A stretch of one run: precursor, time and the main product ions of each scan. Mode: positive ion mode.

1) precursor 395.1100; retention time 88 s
80.9481(0.596)
82.9452(0.233)
115.0583(0.057)
127.0578(0.158)
209.0262(0.058)
220.2362(0.044)
227.0365(0.247)
233.0812(0.054)
239.0355(0.177)
245.0807(0.074)
269.0577(0.065)
278.9850(0.039)
279.1422(0.048)
281.0568(0.048)
335.0751(0.535)
336.0778(0.165)
353.0865(1.000)
354.0876(0.194)

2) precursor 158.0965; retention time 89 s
55.9349(0.118)
58.9538(0.028)
64.0163(0.027)
74.9312(0.149)
76.9282(0.352)
95.0857(0.068)
99.9800(0.030)
117.9549(0.024)
117.9906(0.328)
125.9610(0.034)
128.9509(0.134)
135.9456(0.058)
135.9652(0.052)
136.0012(0.269)
146.9616(0.092)
153.9564(0.047)
153.9757(0.032)
158.0967(1.000)

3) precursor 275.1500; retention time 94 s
56.9653(0.017)
74.0968(0.007)
80.9481(0.085)
82.9450(0.038)
84.9596(0.014)
123.9741(0.006)
198.1286(0.007)
212.1431(0.042)
228.9256(0.010)
230.1535(0.043)
235.0334(0.008)
239.0199(0.016)
240.1380(0.128)
253.0417(0.039)
256.1337(0.008)
258.1486(0.163)
271.0522(0.127)
275.1463(1.000)

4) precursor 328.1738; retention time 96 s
56.9653(0.162)
74.9757(0.029)
80.9480(0.334)
82.9450(0.143)
84.9598(0.027)
177.0804(0.035)
211.0378(0.260)
212.0413(0.042)
241.0418(0.391)
246.1341(0.049)
253.1421(0.038)
259.0523(1.000)
260.0561(0.033)
264.0578(0.222)
277.0627(0.062)
282.0680(0.284)
328.1735(0.530)

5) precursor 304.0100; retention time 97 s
56.9653(0.220)
80.9480(0.144)
84.9599(0.119)
147.0840(0.316)
157.0678(0.308)
169.0666(0.089)
189.0804(0.069)
241.0420(0.092)
253.0420(0.410)
259.0524(0.242)
271.0524(1.000)
275.0447(0.134)
276.0569(0.104)
280.0880(0.104)
280.9892(0.200)
289.0626(0.070)
294.0686(0.146)
299.0009(0.141)

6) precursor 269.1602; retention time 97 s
57.0704(0.046)
75.0266(0.025)
79.0215(0.483)
93.0370(0.287)
135.0839(1.000)
136.0874(0.027)

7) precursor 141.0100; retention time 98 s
56.9653(0.042)
58.9539(0.323)
67.0547(0.043)
69.0704(0.030)
80.9482(0.134)
81.0703(0.042)
82.9451(0.115)
84.9598(0.032)
95.0856(0.209)
99.9799(0.076)
100.0244(0.159)
113.9637(0.054)
117.9906(1.000)
118.0349(0.048)
118.9917(0.078)
123.0806(0.086)
136.0013(0.850)
137.0022(0.071)

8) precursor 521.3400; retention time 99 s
80.9480(0.106)
102.0915(1.000)
103.0951(0.028)
123.1169(0.070)
128.1071(0.040)
184.1699(0.082)
206.1547(0.020)
296.9959(0.038)
302.1962(0.099)
485.3590(0.999)
486.3635(0.153)

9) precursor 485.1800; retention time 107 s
80.9479(0.047)
87.0265(0.132)
95.0856(0.102)
129.0733(1.000)
130.0765(0.032)
211.0403(0.080)
223.0409(0.189)
229.0514(0.191)
241.0511(0.558)
242.0521(0.066)
339.1073(0.612)
340.1092(0.078)
351.1067(0.442)
352.1097(0.050)
357.1179(0.708)
358.1196(0.108)
369.1174(0.537)
370.1183(0.074)

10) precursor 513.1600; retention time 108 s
87.0264(0.050)
95.0856(0.039)
129.0733(0.614)
221.0067(0.072)
239.0181(1.000)
240.0214(0.040)
257.0286(0.988)
258.0320(0.037)
367.0844(0.906)
368.0877(0.069)
385.0950(0.447)
386.0984(0.033)

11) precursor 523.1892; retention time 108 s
84.9596(0.035)
87.0264(0.029)
95.0855(0.021)
129.0733(0.383)
231.0361(0.203)
249.0468(1.000)
250.0499(0.044)
267.0571(0.143)
377.1132(0.424)
378.1168(0.039)

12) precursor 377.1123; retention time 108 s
80.9482(0.028)
84.9597(0.085)
87.0264(0.067)
95.0856(0.059)
129.0734(0.666)
231.0362(0.170)
249.0468(1.000)
250.0502(0.043)
267.0572(0.156)
272.0632(0.025)
377.1131(0.081)

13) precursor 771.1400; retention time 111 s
129.0734(0.078)
186.8281(0.083)
204.8390(0.088)
222.8496(0.085)
239.0184(0.068)
257.0285(0.066)
332.9028(0.066)
348.9189(0.160)
350.9158(0.642)
366.9292(0.230)
367.9325(0.051)
368.9264(0.798)
386.9367(0.063)
476.9851(0.172)
477.9876(0.105)
478.9815(1.000)
479.9832(0.071)
496.9926(0.151)

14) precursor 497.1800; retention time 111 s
87.0264(0.049)
129.0733(0.168)
223.0406(0.171)
241.0511(0.463)
242.0529(0.029)
351.1068(0.883)
352.1089(0.087)
369.1175(1.000)
370.1194(0.091)
392.1330(0.025)

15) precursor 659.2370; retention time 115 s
87.0264(0.022)
129.0734(0.133)
221.0065(0.046)
221.0521(0.025)
239.0182(0.639)
240.0207(0.021)
257.0286(0.691)
258.0316(0.025)
367.0844(1.000)
368.0874(0.075)
385.0948(0.496)
386.0979(0.039)

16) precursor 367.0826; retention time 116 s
69.0700(0.026)
74.9311(0.035)
80.9482(0.086)
82.9449(0.025)
87.0265(0.087)
95.0856(0.087)
129.0733(0.446)
221.0078(0.032)
239.0182(0.813)
240.0207(0.026)
249.0466(0.031)
257.0287(1.000)
258.0329(0.045)
262.0341(0.028)
275.0395(0.026)
280.0448(0.023)
367.0843(0.320)

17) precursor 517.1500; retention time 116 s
129.0734(0.455)
131.0695(0.090)
239.0182(0.128)
241.0151(0.757)
242.0182(0.223)
243.0108(0.476)
257.0289(0.152)
259.0255(1.000)
260.0287(0.284)
261.0213(0.609)
351.1054(0.092)
369.0814(0.506)
369.1194(0.089)
370.0840(0.569)
371.0776(0.915)
387.0919(0.287)
388.0952(0.310)
389.0881(0.639)

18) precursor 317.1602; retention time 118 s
147.0840(0.384)
159.0840(0.197)
171.0840(1.000)
172.0872(0.039)

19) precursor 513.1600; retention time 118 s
87.0265(0.078)
95.0857(0.023)
129.0734(0.105)
221.0069(0.058)
239.0183(0.804)
240.0220(0.026)
257.0287(1.000)
258.0320(0.044)
275.0403(0.022)
366.1068(0.029)
367.0844(0.812)
368.0877(0.064)
373.1125(0.022)
383.1169(0.022)
384.1173(0.044)
385.0947(0.427)
386.0970(0.038)
408.1080(0.020)

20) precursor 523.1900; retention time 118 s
84.9597(0.044)
129.0733(0.071)
221.0527(0.027)
231.0364(0.189)
249.0469(1.000)
250.0501(0.027)
267.0576(0.169)
377.1129(0.438)
378.1200(0.056)
383.1167(0.059)
395.1178(0.091)
413.1349(0.023)

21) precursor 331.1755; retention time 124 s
56.9652(0.022)
69.0701(0.033)
76.0394(0.021)
161.0995(1.000)
162.1028(0.029)
171.0839(0.545)
172.0869(0.029)
267.0571(0.062)
285.0675(0.203)
290.0728(0.044)
308.0824(0.067)

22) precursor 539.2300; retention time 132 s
87.0264(0.026)
101.0420(0.085)
109.1013(0.067)
143.0891(0.682)
237.0561(0.207)
255.0667(0.759)
256.0684(0.058)
379.1381(0.745)
380.1403(0.083)
397.1487(1.000)
398.1508(0.124)
420.1629(0.026)

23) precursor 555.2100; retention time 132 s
101.0420(0.060)
109.1012(0.043)
143.0890(0.446)
170.9553(0.025)
235.0220(0.051)
253.0336(0.767)
254.0375(0.026)
271.0440(1.000)
272.0472(0.029)
395.1154(0.819)
396.1190(0.054)
413.1260(0.424)
414.1279(0.024)

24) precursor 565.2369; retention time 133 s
84.9596(0.033)
101.0420(0.032)
109.1012(0.021)
143.0890(0.158)
245.0516(0.181)
263.0623(1.000)
264.0656(0.040)
281.0726(0.161)
405.1442(0.411)
406.1492(0.038)

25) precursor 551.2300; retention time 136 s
87.0263(0.038)
101.0421(0.089)
109.1012(0.038)
121.1013(0.035)
143.0890(0.365)
155.0890(0.163)
237.0560(0.098)
249.0546(0.039)
255.0665(0.334)
267.0663(0.150)
379.1375(0.247)
380.1403(0.036)
391.1372(0.622)
392.1396(0.081)
397.1483(0.408)
398.1511(0.040)
409.1485(1.000)
410.1504(0.127)

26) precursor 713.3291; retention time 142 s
56.9652(0.032)
101.0420(0.129)
110.9725(0.035)
139.1054(0.034)
143.0888(0.163)
216.1238(0.082)
217.0576(0.061)
235.0675(0.244)
253.0785(0.076)
393.1471(0.138)
394.3466(0.038)
411.1552(1.000)
412.1531(0.116)
429.1655(0.692)
430.1641(0.045)
443.4136(0.034)
553.2360(0.583)
611.1376(0.047)

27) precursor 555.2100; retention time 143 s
101.0420(0.125)
143.0890(0.203)
235.0246(0.043)
253.0336(0.772)
257.0618(0.033)
271.0440(1.000)
272.0465(0.022)
289.0547(0.038)
393.1355(0.042)
394.1371(0.059)
395.1151(0.896)
396.1208(0.058)
400.1475(0.067)
401.1451(0.051)
411.1464(0.075)
412.1487(0.145)
413.1260(0.646)
414.1287(0.029)

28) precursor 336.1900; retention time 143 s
69.0702(0.087)
71.0858(0.025)
77.0058(0.076)
79.0016(0.028)
83.0857(0.028)
93.0369(0.034)
123.1168(0.026)
161.0996(0.339)
162.1030(0.085)
163.0951(0.177)
173.0996(0.360)
174.1029(0.123)
175.0955(0.273)
175.1152(1.000)
176.0989(0.048)
176.1184(0.189)
177.1105(0.025)
291.1439(0.024)

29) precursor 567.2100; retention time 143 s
89.0600(0.270)
114.9629(0.064)
133.0859(0.226)
157.9280(0.071)
202.1076(0.128)
253.0331(0.630)
260.2009(0.137)
265.0330(0.400)
271.0439(0.866)
271.9166(0.078)
283.0440(0.510)
327.1434(0.097)
395.1176(0.357)
407.1142(1.000)
413.1272(0.299)
424.1479(0.074)
425.1247(0.577)
491.9436(0.073)

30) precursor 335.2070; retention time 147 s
57.0703(0.027)
69.0702(0.050)
77.0058(0.067)
83.0856(0.020)
85.1013(0.027)
97.1012(0.038)
161.0996(0.314)
162.1029(0.029)
163.1152(0.035)
173.0996(0.122)
174.1029(0.033)
175.1153(1.000)
176.1186(0.045)

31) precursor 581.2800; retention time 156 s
81.0701(0.027)
87.0258(0.020)
101.0420(0.075)
115.0577(0.074)
123.1172(0.035)
157.1047(0.266)
251.0715(0.133)
269.0821(0.491)
270.0842(0.041)
407.1693(0.774)
408.1711(0.103)
425.1798(1.000)
426.1820(0.144)
448.1961(0.027)

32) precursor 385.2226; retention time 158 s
81.0700(0.021)
137.1325(0.021)
187.1154(0.653)
188.1187(0.038)
199.1153(1.000)
200.1185(0.058)

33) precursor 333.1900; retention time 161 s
76.0396(0.038)
77.0058(0.035)
81.0700(0.046)
95.0855(0.044)
109.1015(0.022)
137.1324(0.025)
147.0840(0.231)
175.1154(0.052)
184.0346(0.035)
187.1153(1.000)
188.1192(0.040)
296.1967(0.026)
300.1956(0.028)
314.2107(0.048)

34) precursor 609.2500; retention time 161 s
101.0421(0.127)
115.0578(0.109)
157.1048(0.308)
169.1048(0.137)
267.0493(0.687)
277.0779(0.230)
278.0816(0.078)
279.0488(0.369)
285.0596(1.000)
297.0594(0.596)
423.1471(0.390)
433.1753(0.056)
434.1756(0.060)
435.1461(0.869)
436.1491(0.091)
441.1581(0.246)
453.1577(0.519)
454.1623(0.052)

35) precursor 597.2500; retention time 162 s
81.0702(0.032)
101.0421(0.154)
115.0578(0.086)
123.1173(0.026)
157.1048(0.249)
249.0372(0.046)
267.0492(0.622)
268.0529(0.026)
271.0798(0.025)
285.0597(1.000)
286.0627(0.035)
422.1697(0.033)
423.1467(0.685)
424.1503(0.055)
439.1776(0.033)
440.1803(0.059)
441.1574(0.416)
442.1580(0.026)

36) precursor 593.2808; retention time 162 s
87.0265(0.041)
101.0420(0.175)
115.0575(0.047)
135.1170(0.036)
157.1047(0.282)
169.1047(0.147)
251.0713(0.078)
263.0716(0.040)
269.0821(0.304)
270.0850(0.030)
281.0819(0.198)
407.1691(0.249)
419.1689(0.544)
420.1714(0.077)
425.1801(0.367)
426.1827(0.051)
437.1799(1.000)
438.1829(0.141)

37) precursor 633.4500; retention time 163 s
169.1049(0.152)
267.0488(0.235)
277.0779(0.210)
279.0482(0.517)
285.0587(0.336)
289.0783(0.307)
291.0489(0.119)
297.0593(1.000)
298.0631(0.125)
309.0586(0.360)
435.1458(0.243)
447.1449(0.788)
448.1531(0.134)
453.1622(0.153)
459.1435(0.440)
465.1567(0.545)
466.1627(0.140)
477.1585(0.349)

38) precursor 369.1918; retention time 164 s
59.0496(0.032)
144.0936(0.022)
149.0421(0.070)
162.0499(0.067)
175.1153(0.308)
177.0734(0.124)
195.0840(1.000)
196.0872(0.057)
207.0839(0.028)
283.0886(0.024)
301.0989(0.036)
369.1886(0.044)

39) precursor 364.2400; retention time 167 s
57.0704(0.033)
69.0702(0.035)
77.0057(0.043)
83.0856(0.077)
91.0212(0.030)
175.1152(0.166)
176.1185(0.034)
187.1152(0.037)
189.1308(1.000)
190.1340(0.199)
191.1255(0.030)

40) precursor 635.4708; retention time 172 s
85.0313(0.077)
89.0596(0.139)
101.0417(0.127)
102.0915(0.116)
133.0857(0.077)
171.1204(0.149)
183.1200(0.123)
189.1313(0.084)
283.0974(0.359)
291.0928(0.137)
295.0978(0.116)
376.1711(0.079)
435.1980(0.319)
447.1996(0.646)
453.2083(0.416)
465.2091(1.000)
466.2110(0.335)
589.9913(0.086)

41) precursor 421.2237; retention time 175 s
77.0059(0.030)
95.0856(0.040)
161.0426(0.033)
163.0577(0.041)
163.1481(0.032)
175.0574(0.034)
189.1310(0.434)
190.1340(0.031)
191.0892(0.049)
201.1311(0.656)
202.1347(0.045)
209.0998(1.000)
210.1032(0.056)
213.1311(0.905)
214.1343(0.049)
221.0998(0.896)
222.1029(0.048)
233.1005(0.120)

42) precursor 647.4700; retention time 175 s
89.0598(0.032)
115.0580(0.077)
129.0730(0.033)
149.1330(0.061)
171.1204(0.173)
183.1203(0.263)
265.0873(0.064)
283.0984(0.220)
295.0974(0.315)
296.1019(0.029)
447.2006(0.714)
448.2041(0.176)
459.2003(0.337)
460.2038(0.071)
465.2116(1.000)
466.2141(0.252)
477.2115(0.688)
478.2113(0.152)

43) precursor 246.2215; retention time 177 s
69.0701(0.008)
81.0701(0.007)
83.0857(0.006)
95.0856(0.012)
109.1014(0.007)
122.0967(0.007)
148.0759(0.012)
162.0917(0.010)
186.0908(0.006)
186.1276(0.016)
190.1228(0.011)
200.1068(0.008)
200.1434(0.008)
201.1309(0.237)
202.1342(0.014)
204.1389(0.023)
228.1384(0.048)
246.2218(1.000)

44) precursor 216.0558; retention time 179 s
81.0701(0.034)
163.1484(0.047)
197.0420(0.035)
198.0500(1.000)
199.0532(0.322)
200.0459(0.034)
216.0562(0.260)

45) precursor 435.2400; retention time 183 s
77.0058(0.046)
81.0700(0.047)
95.0856(0.048)
117.0698(0.042)
131.0856(0.045)
163.1483(0.042)
189.1310(0.128)
201.1309(0.580)
213.1310(1.000)
214.1341(0.084)
215.1466(0.078)
221.0998(0.210)
222.1032(0.056)
223.1151(0.669)
224.1181(0.042)
225.1310(0.044)
235.1149(0.526)
247.1148(0.141)

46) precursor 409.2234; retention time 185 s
95.0855(0.035)
149.0421(0.060)
161.0422(0.100)
163.0578(0.093)
175.0576(0.022)
176.0655(0.026)
189.1309(0.147)
191.0890(0.042)
201.1310(0.524)
202.1339(0.028)
203.0890(0.021)
203.1467(0.021)
207.0841(0.025)
209.0998(1.000)
210.1032(0.042)
221.0998(0.571)
222.1030(0.034)

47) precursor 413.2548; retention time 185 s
77.0058(0.029)
81.0700(0.033)
95.0855(0.038)
163.1483(0.043)
189.1309(0.131)
201.1309(0.682)
202.1342(0.034)
213.1310(1.000)
214.1342(0.052)
225.1311(0.583)
226.1342(0.031)

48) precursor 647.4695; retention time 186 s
89.0598(0.084)
101.0421(0.223)
171.1206(0.204)
183.1210(0.160)
277.0874(0.047)
283.0979(0.266)
295.0977(0.382)
307.0991(0.078)
435.2028(0.073)
447.1999(0.388)
448.2047(0.153)
453.2132(0.167)
459.1997(0.511)
460.2029(0.172)
465.2119(0.797)
466.2162(0.182)
477.2112(1.000)
478.2127(0.266)

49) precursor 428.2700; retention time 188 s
77.0057(0.045)
81.0700(0.030)
83.0856(0.041)
95.0855(0.044)
97.1012(0.025)
109.1012(0.038)
201.1308(0.042)
203.1466(0.453)
204.1499(0.090)
213.1310(0.320)
214.1342(0.086)
215.1467(1.000)
216.1501(0.179)
225.1310(0.369)
226.1343(0.101)
227.1268(0.038)
227.1467(0.260)
228.1505(0.047)

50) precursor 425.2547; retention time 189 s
77.0058(0.029)
83.0856(0.029)
163.0577(0.052)
177.0734(0.078)
189.1310(0.086)
190.0811(0.038)
201.1309(0.184)
203.1466(0.348)
204.1498(0.023)
205.1047(0.047)
213.1310(0.375)
214.1342(0.024)
223.1154(1.000)
224.1186(0.103)
225.1310(0.502)
226.1342(0.032)
237.1308(0.496)
238.1342(0.036)

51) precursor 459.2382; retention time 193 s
109.1012(0.039)
149.0421(0.071)
163.0576(0.052)
177.0733(0.073)
203.1466(0.130)
213.1314(0.048)
215.1467(0.470)
216.1506(0.032)
223.1154(1.000)
224.1187(0.106)
225.1311(0.123)
235.1152(0.528)
236.1187(0.079)
237.1307(0.347)
245.0990(0.317)
247.1152(0.048)
257.1000(0.072)
271.1189(0.050)

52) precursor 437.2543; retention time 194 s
83.0857(0.026)
149.0421(0.066)
161.0420(0.035)
163.0577(0.077)
175.0578(0.020)
177.0734(0.049)
203.1466(0.127)
215.1468(0.444)
216.1501(0.028)
223.1154(1.000)
224.1185(0.073)
235.1152(0.451)
236.1185(0.032)

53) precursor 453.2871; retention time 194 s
95.0855(0.029)
177.1639(0.029)
203.1466(0.031)
215.1467(0.348)
216.1500(0.069)
217.1407(0.027)
225.1306(0.027)
227.1466(1.000)
228.1498(0.077)
229.0681(0.024)
237.1307(0.058)
238.1340(0.046)
239.1466(0.604)
240.1501(0.040)
249.1304(0.033)
250.1342(0.027)

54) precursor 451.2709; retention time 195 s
77.0057(0.062)
83.0856(0.045)
95.0854(0.045)
105.0699(0.050)
131.0855(0.045)
203.1465(0.366)
215.1466(1.000)
216.1501(0.076)
223.1152(0.158)
224.1186(0.067)
225.1302(0.096)
227.1465(0.282)
228.1498(0.053)
235.1152(0.084)
236.1184(0.067)
237.1305(0.760)
238.1339(0.049)
249.1305(0.487)

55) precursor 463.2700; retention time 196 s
77.0057(0.038)
95.0855(0.045)
105.0700(0.024)
131.0856(0.031)
177.1640(0.028)
203.1466(0.109)
215.1467(0.422)
216.1498(0.034)
227.1466(1.000)
228.1498(0.089)
235.1153(0.112)
236.1185(0.057)
237.1306(0.420)
238.1334(0.030)
239.1466(0.073)
249.1304(0.497)
250.1338(0.032)
261.1305(0.093)

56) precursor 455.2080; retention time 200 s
95.0855(0.057)
109.1012(0.033)
177.1637(0.039)
212.0655(0.046)
215.1466(0.266)
216.1499(0.127)
217.1427(0.061)
227.1466(1.000)
228.1497(0.308)
229.0682(0.178)
229.1422(0.107)
229.1621(0.303)
239.1464(0.376)
240.1497(0.299)
241.1419(0.091)
241.1619(0.273)
251.1463(0.056)
252.1496(0.046)

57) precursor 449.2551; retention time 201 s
69.0702(0.024)
95.0855(0.020)
119.0490(0.027)
133.0648(0.032)
149.0420(0.020)
161.0420(0.080)
175.0576(0.126)
203.1466(0.048)
215.1467(0.334)
217.1047(0.023)
223.1152(0.161)
227.1465(0.156)
235.1152(1.000)
236.1184(0.057)
245.0994(0.029)
246.1026(0.027)
247.1154(0.106)

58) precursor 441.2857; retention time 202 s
77.0057(0.032)
81.0700(0.029)
83.0856(0.023)
95.0855(0.054)
109.1011(0.037)
177.1638(0.034)
203.1465(0.269)
204.1502(0.020)
215.1466(0.713)
216.1496(0.043)
227.1465(1.000)
228.1496(0.061)
239.1464(0.794)
240.1496(0.061)

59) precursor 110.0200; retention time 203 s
67.0546(0.104)
72.9374(0.041)
77.9990(0.074)
81.0701(0.037)
86.0066(0.034)
87.0042(1.000)
88.0043(0.044)
90.9476(0.020)
96.0094(0.135)
97.0096(0.025)

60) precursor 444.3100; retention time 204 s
81.0691(0.039)
83.0847(0.048)
91.0212(0.073)
95.0855(0.062)
109.1012(0.048)
123.1168(0.037)
215.1467(0.343)
216.1500(0.099)
217.1424(0.052)
217.1621(0.140)
227.1467(0.398)
228.1498(0.173)
229.1426(0.140)
229.1623(1.000)
230.1459(0.036)
230.1657(0.241)
241.1625(0.172)
242.1676(0.042)

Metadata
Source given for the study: environmental samples
MS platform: Q Exactive
Preparation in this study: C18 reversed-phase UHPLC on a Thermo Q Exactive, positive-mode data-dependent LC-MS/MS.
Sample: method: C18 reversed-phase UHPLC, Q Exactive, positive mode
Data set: EMP 500 Metabolomics
Repository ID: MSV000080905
